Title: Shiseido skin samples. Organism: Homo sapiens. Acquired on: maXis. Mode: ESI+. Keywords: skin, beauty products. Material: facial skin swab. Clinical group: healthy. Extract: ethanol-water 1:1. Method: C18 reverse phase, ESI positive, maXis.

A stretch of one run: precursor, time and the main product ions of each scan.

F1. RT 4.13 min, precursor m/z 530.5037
abundant, above 50% of base peak at m/z 133.0865, 177.1048, 315.0416, 469.7380, 502.9049, 507.9945, 521.6765, 528.0856, 528.2955.
less abundant, 10-50% at m/z 123.0419, 132.0748, 163.0262, 265.1579, 271.9291, 287.1548, 309.3386, 378.8623, 396.8320.

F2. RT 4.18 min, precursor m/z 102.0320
abundant, above 50% of base peak at m/z 97.0277.
less abundant, 10-50% at m/z 84.9639, 88.0261, 99.5313.
low abundance, below 10% at m/z 99.6135.

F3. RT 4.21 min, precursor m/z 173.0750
abundant, above 50% of base peak at m/z 109.1001, 124.9776, 138.9623, 149.9386, 152.9901, 156.9703.

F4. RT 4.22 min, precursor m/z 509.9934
abundant, above 50% of base peak at m/z 89.0614, 133.0881.
less abundant, 10-50% at m/z 135.0923, 164.1018, 177.1171, 178.1189, 185.9439, 233.0672, 324.8551, 347.1711, 356.9408, 373.2388, 375.2025, 395.8885, 398.4164, 415.2378, 437.8339, 504.9379.

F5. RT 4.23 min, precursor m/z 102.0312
abundant, above 50% of base peak at m/z 90.5271.
less abundant, 10-50% at m/z 84.9577, 91.3616, 97.0258.

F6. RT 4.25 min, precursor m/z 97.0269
abundant, above 50% of base peak at m/z 97.0052.
less abundant, 10-50% at m/z 96.0781, 97.1373.

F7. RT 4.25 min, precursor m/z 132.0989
abundant, above 50% of base peak at m/z 113.9637, 132.1010.
less abundant, 10-50% at m/z 114.9633.

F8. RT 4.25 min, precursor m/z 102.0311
abundant, above 50% of base peak at m/z 84.9578, 97.0284.
less abundant, 10-50% at m/z 79.0182, 88.0213.

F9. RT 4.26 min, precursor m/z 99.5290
abundant, above 50% of base peak at m/z 88.0228.
less abundant, 10-50% at m/z 79.0195, 97.0103, 97.0292.

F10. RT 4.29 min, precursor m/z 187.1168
abundant, above 50% of base peak at m/z 187.1182.
low abundance, below 10% at m/z 163.1138.

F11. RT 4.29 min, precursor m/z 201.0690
abundant, above 50% of base peak at m/z 95.0861, 131.9740, 158.9672, 165.1399, 178.9754.
less abundant, 10-50% at m/z 132.9817.

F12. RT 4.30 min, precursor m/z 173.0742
abundant, above 50% of base peak at m/z 173.0759.
less abundant, 10-50% at m/z 97.9926, 98.9846, 130.0856, 159.1188, 161.0640.
low abundance, below 10% at m/z 149.9390.

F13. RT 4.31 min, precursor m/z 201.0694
abundant, above 50% of base peak at m/z 201.0712.
less abundant, 10-50% at m/z 111.1174, 134.9429, 137.9634, 138.1008, 151.9321, 160.0572, 165.1390, 182.9733.

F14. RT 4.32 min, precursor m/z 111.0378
abundant, above 50% of base peak at m/z 79.0159, 88.0247, 97.9548, 99.0071.

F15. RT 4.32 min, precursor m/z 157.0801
abundant, above 50% of base peak at m/z 133.9781.
less abundant, 10-50% at m/z 102.9686.

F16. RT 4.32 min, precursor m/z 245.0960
abundant, above 50% of base peak at m/z 245.0974.
low abundance, below 10% at m/z 226.1803, 234.9238.

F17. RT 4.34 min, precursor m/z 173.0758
abundant, above 50% of base peak at m/z 173.0766.
less abundant, 10-50% at m/z 96.9921, 149.0524.
low abundance, below 10% at m/z 149.9325, 154.9725.

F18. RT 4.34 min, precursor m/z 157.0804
abundant, above 50% of base peak at m/z 128.0817, 157.0829.
less abundant, 10-50% at m/z 113.0860, 114.0912, 133.9768, 155.1036.

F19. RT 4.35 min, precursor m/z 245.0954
abundant, above 50% of base peak at m/z 245.0992.
less abundant, 10-50% at m/z 116.9955, 176.1143, 177.0065, 194.9054.

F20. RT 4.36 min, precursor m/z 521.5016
abundant, above 50% of base peak at m/z 507.5001.
less abundant, 10-50% at m/z 89.0618, 227.9276, 247.9262, 291.0650, 301.0148, 321.9226, 343.6667, 414.1404, 424.9757, 427.1873, 428.0043, 428.9717, 429.0321, 498.4954, 499.9355, 507.9917, 518.1669.

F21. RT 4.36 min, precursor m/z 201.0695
abundant, above 50% of base peak at m/z 201.0720.
low abundance, below 10% at m/z 146.0213, 147.9596, 156.1688, 159.9453, 198.0802.

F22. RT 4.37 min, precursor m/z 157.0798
abundant, above 50% of base peak at m/z 133.9829.
less abundant, 10-50% at m/z 138.9908.

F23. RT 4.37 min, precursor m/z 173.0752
abundant, above 50% of base peak at m/z 173.0784.
less abundant, 10-50% at m/z 131.9311, 156.9711, 167.9378.

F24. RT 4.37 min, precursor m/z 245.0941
abundant, above 50% of base peak at m/z 245.0974.
less abundant, 10-50% at m/z 190.0106, 209.0252, 211.0366, 223.9834.

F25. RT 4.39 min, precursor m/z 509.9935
abundant, above 50% of base peak at m/z 404.4956, 458.2937, 498.4918, 507.4965, 507.9859.
less abundant, 10-50% at m/z 102.0650, 117.0914, 223.1025, 308.9056, 337.1709, 366.9539, 422.1746, 432.8332, 455.3224, 458.8236, 467.1322, 472.3174, 486.7354.

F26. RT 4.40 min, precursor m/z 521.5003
abundant, above 50% of base peak at m/z 507.4976.
less abundant, 10-50% at m/z 95.0102, 174.0740, 230.9271, 247.9322, 250.9116, 259.1162, 293.9115, 357.8752, 410.8400, 436.7973, 462.9841, 476.7496, 488.1774, 498.4896, 509.9966, 516.5007, 519.0117.

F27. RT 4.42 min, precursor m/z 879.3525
abundant, above 50% of base peak at m/z 861.3616, 862.3553, 879.3626.
less abundant, 10-50% at m/z 186.9938, 204.9979, 308.9921, 329.0172, 364.9975, 373.2358, 453.3340, 532.2024, 545.3101, 587.3240, 665.1168, 751.3730, 785.0854, 832.5079, 862.7582.

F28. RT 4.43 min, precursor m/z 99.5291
abundant, above 50% of base peak at m/z 79.0174, 88.0223, 97.0269.
less abundant, 10-50% at m/z 82.0197.

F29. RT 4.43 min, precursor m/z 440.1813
abundant, above 50% of base peak at m/z 440.1870.
less abundant, 10-50% at m/z 151.1462, 185.1280, 189.1627, 204.9970, 233.9359, 262.9119, 287.0056, 289.9075, 314.8441, 334.1674, 350.3806, 367.0275, 387.1905, 410.8807, 425.2944, 431.1790, 431.6812.

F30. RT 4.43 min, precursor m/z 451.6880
abundant, above 50% of base peak at m/z 112.9744, 121.1236, 189.1599, 219.1809, 300.9312, 327.2128, 331.3553, 353.9219, 400.8163, 417.9869, 441.1874, 448.7619.
less abundant, 10-50% at m/z 206.0014, 235.0024, 367.3759, 383.2582, 410.8450, 449.1906.

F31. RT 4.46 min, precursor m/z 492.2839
abundant, above 50% of base peak at m/z 103.0725, 117.0902, 133.0823, 224.1494, 489.8012.
less abundant, 10-50% at m/z 117.0518, 122.0614, 129.0707, 177.1122, 222.0793, 238.8876, 242.1377, 368.8349, 374.8452, 408.3646, 436.8321, 445.3456, 466.2315.

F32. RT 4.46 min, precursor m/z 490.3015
abundant, above 50% of base peak at m/z 103.0750, 140.0902, 177.1066, 180.1022, 418.8452.
less abundant, 10-50% at m/z 117.0920, 133.0850, 177.1376, 239.2292, 290.1705, 324.8061, 326.8693, 334.8537, 374.8641, 375.1941, 385.1534, 471.9021, 487.9579.

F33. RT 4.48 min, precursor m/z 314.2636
abundant, above 50% of base peak at m/z 278.2471.
less abundant, 10-50% at m/z 95.0888, 149.0601, 195.1743, 196.9545, 248.2348, 250.2101, 258.8985, 260.9179, 263.8867, 266.2392, 267.1855, 276.2366, 277.9695, 281.8960, 284.1191, 295.2476, 296.2606.

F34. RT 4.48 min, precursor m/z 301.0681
abundant, above 50% of base peak at m/z 301.0719.
less abundant, 10-50% at m/z 215.8849, 283.1836.
low abundance, below 10% at m/z 197.8737, 218.8715, 230.9290, 233.0625, 239.0830, 242.9221, 252.9050, 257.1667, 258.2293, 272.8775, 285.2744, 289.9349.

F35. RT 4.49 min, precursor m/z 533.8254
abundant, above 50% of base peak at m/z 103.0758, 246.1342, 533.8268.
less abundant, 10-50% at m/z 89.0593, 133.0878, 177.1139, 189.0399, 195.1150, 239.1434, 245.8638, 306.8158, 428.8396, 451.1026, 453.5000, 472.2824, 498.4910, 507.4915, 527.7816.

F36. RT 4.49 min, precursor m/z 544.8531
abundant, above 50% of base peak at m/z 103.0777, 147.1071, 390.8855, 507.4951.
less abundant, 10-50% at m/z 89.0570, 206.9985, 218.1339, 346.3134, 382.3231, 424.4551, 426.0879, 443.9989, 451.9773, 471.9496, 498.6693, 498.9921, 499.4921, 535.7595.

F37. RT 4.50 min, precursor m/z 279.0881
abundant, above 50% of base peak at m/z 279.0912.
less abundant, 10-50% at m/z 201.0467.
low abundance, below 10% at m/z 115.0495, 140.1030, 166.9277, 200.9407, 202.0465, 216.9851, 219.0527, 221.9166, 238.0647, 245.0679, 251.0828, 260.9138, 262.0709, 262.9141, 269.9175, 277.1455.

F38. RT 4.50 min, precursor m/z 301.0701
abundant, above 50% of base peak at m/z 301.0734.
less abundant, 10-50% at m/z 133.0837, 193.9405, 208.9656, 242.0963, 242.9878, 243.2346, 263.0844, 282.8970, 283.1442, 283.1782, 291.8806, 299.0451, 299.1120, 299.1440.
low abundance, below 10% at m/z 242.9015.

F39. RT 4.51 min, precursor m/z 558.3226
abundant, above 50% of base peak at m/z 558.3269.
less abundant, 10-50% at m/z 87.0430, 117.0876, 133.0878, 147.0984, 160.1153, 191.1239, 192.1203, 366.8640, 384.9915, 400.7968, 410.9018, 458.1620, 489.8090, 508.4815, 528.2525, 555.8408, 556.3533.

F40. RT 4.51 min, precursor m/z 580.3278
abundant, above 50% of base peak at m/z 398.8589, 513.2929, 578.3468.
less abundant, 10-50% at m/z 133.0628, 247.0776, 264.9161, 311.0207, 312.3832, 332.8436, 335.1284, 345.1774, 362.8268, 434.7625, 499.3405, 544.7937, 567.5231, 577.8536, 578.0342.

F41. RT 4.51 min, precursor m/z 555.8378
abundant, above 50% of base peak at m/z 89.0781, 103.0733, 133.0826, 139.0589, 148.1025, 219.1559, 291.9050, 396.8463, 409.9876, 420.8226, 427.8552, 459.7973, 462.2443, 467.3746, 508.9916, 535.1216, 553.8801, 555.8412.

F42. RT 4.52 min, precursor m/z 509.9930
abundant, above 50% of base peak at m/z 507.5025.
less abundant, 10-50% at m/z 131.1031, 165.0319, 227.9244, 230.9251, 249.0999, 257.9877, 291.9406, 320.9162, 340.1809, 376.8228, 393.9651, 451.2498, 453.9412, 459.9854, 491.8995, 496.9494, 508.0034.

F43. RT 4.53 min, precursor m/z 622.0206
abundant, above 50% of base peak at m/z 622.0294.
less abundant, 10-50% at m/z 103.0784, 117.0972, 177.1063, 203.1352, 268.8467, 271.9238, 323.1576, 406.7649, 413.9768, 430.8549, 459.4900, 477.9771, 496.7330, 544.3763, 549.1168, 559.7644, 589.7415.

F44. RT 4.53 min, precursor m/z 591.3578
abundant, above 50% of base peak at m/z 103.0754, 202.1176, 302.3230, 305.8402, 398.0229, 428.7726, 461.1862, 508.8242, 531.4542, 566.2616.
less abundant, 10-50% at m/z 117.0536, 151.0932, 167.0648, 221.1296, 312.3740, 464.8070, 470.7742, 496.8092.

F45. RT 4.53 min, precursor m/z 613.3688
abundant, above 50% of base peak at m/z 103.0753.
less abundant, 10-50% at m/z 117.0892, 161.1167, 191.1247, 201.1108, 238.8755, 248.1553, 253.1557, 262.1496, 347.7290, 382.8110, 399.3492, 405.8660, 486.8073, 526.6457, 549.1191, 566.4117, 584.7784.

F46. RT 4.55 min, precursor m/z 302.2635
abundant, above 50% of base peak at m/z 266.2462.
less abundant, 10-50% at m/z 236.2363, 264.2308, 267.2508, 284.2575, 302.2644.
low abundance, below 10% at m/z 96.0805, 129.0517, 147.1114, 200.9863, 226.2296, 234.2193, 237.2371, 240.9320, 248.2377, 249.2238, 261.1523, 265.2359.

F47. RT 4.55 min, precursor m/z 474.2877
abundant, above 50% of base peak at m/z 103.0755, 110.0729, 380.8584, 428.2951, 429.2949, 431.3148.
less abundant, 10-50% at m/z 89.0619, 216.8921, 223.0839, 275.1469, 275.9443, 322.3792, 344.3232, 354.7866, 391.7514, 418.3442, 430.3217, 434.8243.

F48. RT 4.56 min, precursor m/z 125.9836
abundant, above 50% of base peak at m/z 106.9411.

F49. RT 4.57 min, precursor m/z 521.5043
abundant, above 50% of base peak at m/z 507.4926.
less abundant, 10-50% at m/z 202.0782, 247.9646, 318.3083, 342.9172, 368.9595, 407.2251, 434.3493, 436.3274, 444.1374, 451.4911, 454.9359, 455.3013, 459.2732, 498.5013, 498.5429, 499.0215, 508.0051.

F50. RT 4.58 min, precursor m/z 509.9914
abundant, above 50% of base peak at m/z 507.4967.
less abundant, 10-50% at m/z 103.0758, 104.0759, 110.0672, 133.0822, 178.1181, 194.9765, 372.9005, 411.4227, 416.8024, 440.7992, 478.9028, 480.3841, 480.7852, 480.9861, 498.6589, 503.3476, 507.9913.

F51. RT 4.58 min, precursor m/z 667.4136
abundant, above 50% of base peak at m/z 667.4216.
less abundant, 10-50% at m/z 103.0777, 108.0734, 173.0993, 177.0524, 177.1093, 237.1716, 307.8914, 393.4373, 426.8602, 485.3138, 487.2798, 531.2606, 535.3381, 564.4238, 572.0686.
low abundance, below 10% at m/z 452.8352, 564.5162.

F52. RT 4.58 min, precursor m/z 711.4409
abundant, above 50% of base peak at m/z 104.0798, 113.0604, 147.1010, 175.1006, 177.1138, 237.0334, 325.2295, 374.7829, 429.9918, 526.1514, 547.9224, 555.7838, 646.5670, 663.0323, 707.4578, 709.4207, 709.9348.
less abundant, 10-50% at m/z 117.0913.

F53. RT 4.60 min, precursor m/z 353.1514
abundant, above 50% of base peak at m/z 100.0746, 200.9185, 232.8530, 256.8999, 263.1037, 306.2367, 312.8885, 334.2406, 338.2197, 351.1844, 351.2625.
less abundant, 10-50% at m/z 216.8964, 236.8577, 290.8920, 292.2317.

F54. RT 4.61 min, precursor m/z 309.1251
abundant, above 50% of base peak at m/z 309.1234.
less abundant, 10-50% at m/z 99.0414, 101.0574, 159.1048, 179.1151, 194.9041, 254.8753, 266.9578, 299.9003.

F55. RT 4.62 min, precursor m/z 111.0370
abundant, above 50% of base peak at m/z 88.0241.
less abundant, 10-50% at m/z 95.9951, 96.0096, 96.1168.

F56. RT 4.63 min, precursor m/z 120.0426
abundant, above 50% of base peak at m/z 84.9588, 102.9712.
less abundant, 10-50% at m/z 102.9501, 107.0186.

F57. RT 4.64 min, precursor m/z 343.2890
abundant, above 50% of base peak at m/z 240.2309.
less abundant, 10-50% at m/z 241.2340.

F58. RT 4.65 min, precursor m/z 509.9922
abundant, above 50% of base peak at m/z 117.0905, 147.1011, 161.1197, 498.4951, 507.4989, 508.0101.
less abundant, 10-50% at m/z 103.0746, 104.0831, 158.0885, 177.1107, 217.0701, 360.7702, 363.7206, 385.2527, 396.9914, 397.4608, 398.3125, 453.7863.

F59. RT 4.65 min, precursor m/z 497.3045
abundant, above 50% of base peak at m/z 85.0644, 87.0418, 103.0737, 103.0935, 117.0888, 133.0844, 147.0977, 161.1128, 177.1084, 209.1123, 246.0854, 282.1725, 339.2231, 409.9516, 420.1548, 439.9839, 452.1451, 479.1688.

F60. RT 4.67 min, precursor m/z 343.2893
abundant, above 50% of base peak at m/z 240.2309.
less abundant, 10-50% at m/z 241.2320.
low abundance, below 10% at m/z 168.9491, 187.0670, 208.0735, 241.2839, 244.0064, 245.0797, 307.8920, 319.0046, 324.2848, 325.0635, 328.2128, 339.8850.

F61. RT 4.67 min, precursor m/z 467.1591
abundant, above 50% of base peak at m/z 245.0748.
less abundant, 10-50% at m/z 117.0877, 121.0383, 203.0486, 213.8846, 221.1436, 223.1479, 245.8694, 246.0847, 274.8357, 392.8320, 429.8450, 432.4251, 443.8321, 446.8668, 447.8545, 451.2674, 464.8755.

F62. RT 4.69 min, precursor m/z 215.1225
abundant, above 50% of base peak at m/z 105.0559.
less abundant, 10-50% at m/z 174.1047, 190.0462, 209.0991, 215.1236.

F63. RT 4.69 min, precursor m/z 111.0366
abundant, above 50% of base peak at m/z 87.0044, 88.0261, 97.0258, 99.0119.

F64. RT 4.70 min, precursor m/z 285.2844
abundant, above 50% of base peak at m/z 240.2312, 285.2868.
less abundant, 10-50% at m/z 176.0077, 241.2342, 245.0857, 253.8530, 275.8970.
low abundance, below 10% at m/z 254.1806.

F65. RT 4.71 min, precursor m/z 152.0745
abundant, above 50% of base peak at m/z 84.9561.
less abundant, 10-50% at m/z 141.0905.

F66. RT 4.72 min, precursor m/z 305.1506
abundant, above 50% of base peak at m/z 164.0254, 178.1202, 183.0025, 202.1051, 207.0518, 261.1317, 286.1493, 286.2523, 303.2866.
less abundant, 10-50% at m/z 197.9345, 218.0733, 289.2756, 303.1638.

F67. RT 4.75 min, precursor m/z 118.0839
abundant, above 50% of base peak at m/z 118.0852.
low abundance, below 10% at m/z 100.9980.

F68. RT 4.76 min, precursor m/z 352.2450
abundant, above 50% of base peak at m/z 352.2495.
less abundant, 10-50% at m/z 184.0609.
low abundance, below 10% at m/z 91.0547, 166.0484, 207.9113, 214.2589, 235.0918, 277.0894, 288.1471, 288.2240, 296.9185, 298.1587, 308.9046, 313.1846, 317.2227, 322.8788, 335.2230, 350.1895.

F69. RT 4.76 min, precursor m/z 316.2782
abundant, above 50% of base peak at m/z 280.2633.
less abundant, 10-50% at m/z 250.2571, 278.2475, 298.2744.
low abundance, below 10% at m/z 97.0991, 98.0579, 165.1690, 169.1479, 232.9314, 242.8980, 248.2290, 252.2541, 260.2485, 260.9167, 262.2551, 274.2625, 281.2711, 300.8925.

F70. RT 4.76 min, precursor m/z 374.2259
abundant, above 50% of base peak at m/z 374.2283.
less abundant, 10-50% at m/z 256.8756, 295.1988, 296.8466, 326.9209, 331.2170, 340.8738, 349.2288, 372.1650.
low abundance, below 10% at m/z 280.9759, 313.2110, 364.8644, 369.6697.

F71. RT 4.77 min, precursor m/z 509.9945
abundant, above 50% of base peak at m/z 498.4935, 507.4986.
less abundant, 10-50% at m/z 195.1111, 221.1401, 224.1236, 238.9541, 251.0859, 263.8784, 338.1279, 386.0891, 390.4697, 433.8344, 438.9966, 487.8189, 491.8104, 500.4752, 507.9407, 507.9982.

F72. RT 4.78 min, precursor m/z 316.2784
abundant, above 50% of base peak at m/z 280.2621, 281.2652.
less abundant, 10-50% at m/z 97.0631, 105.0751, 197.1887, 242.9326, 250.2479, 263.2355, 278.2413, 281.8960, 298.2743, 299.2780, 316.2812.
low abundance, below 10% at m/z 149.0573, 195.1729, 260.2348, 262.8626, 282.2719.

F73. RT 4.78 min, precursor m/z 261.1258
abundant, above 50% of base peak at m/z 139.1485, 245.0803.
less abundant, 10-50% at m/z 189.0420.

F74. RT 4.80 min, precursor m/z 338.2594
abundant, above 50% of base peak at m/z 133.0976, 149.1005, 242.9143, 279.8792, 296.9400, 308.9121, 319.1156, 321.3963, 322.3928, 336.2569.
less abundant, 10-50% at m/z 234.8960, 299.3743, 317.0510, 336.7131.
